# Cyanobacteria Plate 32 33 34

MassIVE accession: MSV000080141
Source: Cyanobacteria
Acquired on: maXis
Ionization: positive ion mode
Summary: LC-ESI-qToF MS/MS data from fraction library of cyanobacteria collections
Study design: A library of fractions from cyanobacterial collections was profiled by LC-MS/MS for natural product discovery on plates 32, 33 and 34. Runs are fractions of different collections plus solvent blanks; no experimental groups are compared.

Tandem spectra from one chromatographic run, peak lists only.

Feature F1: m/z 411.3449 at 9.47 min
159.115, int 2
334.309, int 2
409.317, int 2
409.385, int 4
411.344, int 100

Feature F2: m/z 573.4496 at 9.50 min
171.117, int 6
255.208, int 5
273.215, int 4
284.292, int 3
538.494, int 4
556.506, int 8
556.554, int 8
557.511, int 7
571.456, int 7
573.451, int 100

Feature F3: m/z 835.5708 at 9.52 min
216.141, int 100
217.142, int 21
411.343, int 8
430.364, int 4
833.490, int 5
835.574, int 24

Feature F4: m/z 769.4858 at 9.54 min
175.145, int 3
233.154, int 19
234.156, int 11
235.154, int 4
277.177, int 7
765.535, int 9
766.544, int 5
767.487, int 5
767.528, int 6
769.487, int 100

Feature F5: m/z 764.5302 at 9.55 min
148.109, int 3
233.154, int 100
234.155, int 27
235.156, int 6
277.180, int 20
278.183, int 9
764.526, int 43

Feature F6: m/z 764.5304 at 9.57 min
135.077, int 5
191.111, int 6
233.155, int 100
234.158, int 13
277.180, int 22
277.214, int 9
761.453, int 7
762.375, int 6
764.531, int 31

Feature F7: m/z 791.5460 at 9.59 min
216.142, int 100
217.145, int 15
218.139, int 5
607.396, int 3
791.549, int 10

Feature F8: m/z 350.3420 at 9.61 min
105.071, int 11
321.309, int 6
350.341, int 100

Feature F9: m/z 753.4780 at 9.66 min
191.178, int 9
216.144, int 20
217.147, int 10
218.137, int 22
537.341, int 46
538.348, int 28
563.354, int 26
564.359, int 12
749.533, int 8
753.478, int 100

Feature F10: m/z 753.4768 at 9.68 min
213.111, int 13
216.141, int 21
218.137, int 21
537.342, int 26
538.343, int 12
563.351, int 27
564.357, int 13
749.478, int 10
751.593, int 11
753.475, int 100

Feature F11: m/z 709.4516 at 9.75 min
173.094, int 9
216.140, int 18
218.139, int 15
493.315, int 61
494.314, int 25
519.330, int 59
520.333, int 27
521.335, int 10
707.454, int 9
709.450, int 100

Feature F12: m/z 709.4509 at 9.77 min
216.141, int 11
217.145, int 8
218.140, int 19
493.313, int 59
494.318, int 8
519.330, int 34
520.336, int 13
707.462, int 11
707.521, int 11
709.452, int 100

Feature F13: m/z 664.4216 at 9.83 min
216.141, int 21
217.146, int 14
449.287, int 29
450.290, int 18
475.309, int 28
644.458, int 8
645.459, int 8
662.398, int 8
662.465, int 10
664.423, int 100

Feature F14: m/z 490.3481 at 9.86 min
212.050, int 91
270.314, int 88
413.271, int 68
414.274, int 100
488.397, int 100
490.351, int 86

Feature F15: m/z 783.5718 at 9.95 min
301.141, int 6
393.297, int 100
394.299, int 30
395.312, int 3
413.266, int 53
414.269, int 20
415.271, int 3

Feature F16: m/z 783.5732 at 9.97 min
281.174, int 4
301.143, int 8
361.190, int 3
393.297, int 100
394.301, int 26
395.306, int 3
413.266, int 50
414.269, int 20
415.270, int 4
473.321, int 3

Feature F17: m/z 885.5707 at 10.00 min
410.470, int 5
413.267, int 44
414.268, int 7
494.564, int 56
495.300, int 100
495.568, int 21
496.303, int 39
496.577, int 7
497.306, int 10
575.260, int 8

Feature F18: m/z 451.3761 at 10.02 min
133.100, int 8
141.057, int 5
407.339, int 5
413.267, int 35
413.346, int 6
414.257, int 12
436.486, int 6
449.351, int 10
451.374, int 100

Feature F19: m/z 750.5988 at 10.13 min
189.018, int 3
301.141, int 11
302.143, int 3
361.323, int 2
413.267, int 100
414.270, int 31
415.271, int 4
431.278, int 3
600.489, int 3
748.477, int 3

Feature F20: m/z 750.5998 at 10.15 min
301.145, int 10
302.142, int 5
360.323, int 4
413.266, int 100
414.270, int 36
415.269, int 7
415.353, int 4
431.278, int 3
517.385, int 3
747.846, int 3

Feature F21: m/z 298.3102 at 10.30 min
298.312, int 100

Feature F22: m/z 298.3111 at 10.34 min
298.311, int 100
298.354, int 11

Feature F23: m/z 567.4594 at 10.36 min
158.105, int 8
172.094, int 11
260.238, int 8
337.105, int 12
546.488, int 8
550.484, int 12
564.598, int 7
565.407, int 8
565.477, int 7
567.460, int 100

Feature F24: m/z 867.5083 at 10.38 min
309.168, int 7
397.180, int 5
493.282, int 7
521.306, int 5
581.327, int 13
595.350, int 5
669.338, int 5
670.349, int 5
765.436, int 7
867.508, int 100

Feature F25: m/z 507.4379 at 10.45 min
256.302, int 2
262.251, int 4
270.314, int 3
507.440, int 100

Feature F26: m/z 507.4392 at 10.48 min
93.070, int 4
250.258, int 2
262.251, int 9
270.324, int 2
276.270, int 2
488.448, int 3
489.438, int 2
504.437, int 4
507.439, int 100

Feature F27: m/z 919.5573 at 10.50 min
477.261, int 9
503.242, int 14
591.261, int 39
592.260, int 28
659.288, int 24
677.296, int 16
832.547, int 15
915.568, int 9
917.572, int 11
919.557, int 100

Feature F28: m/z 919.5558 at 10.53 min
477.257, int 14
503.240, int 12
518.234, int 12
531.236, int 13
559.237, int 15
591.260, int 53
592.256, int 17
659.279, int 15
678.297, int 15
919.556, int 100

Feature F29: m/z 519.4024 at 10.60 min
270.316, int 29
517.378, int 14
519.404, int 100

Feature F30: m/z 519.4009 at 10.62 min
291.189, int 22
517.371, int 18
517.462, int 19
519.402, int 100
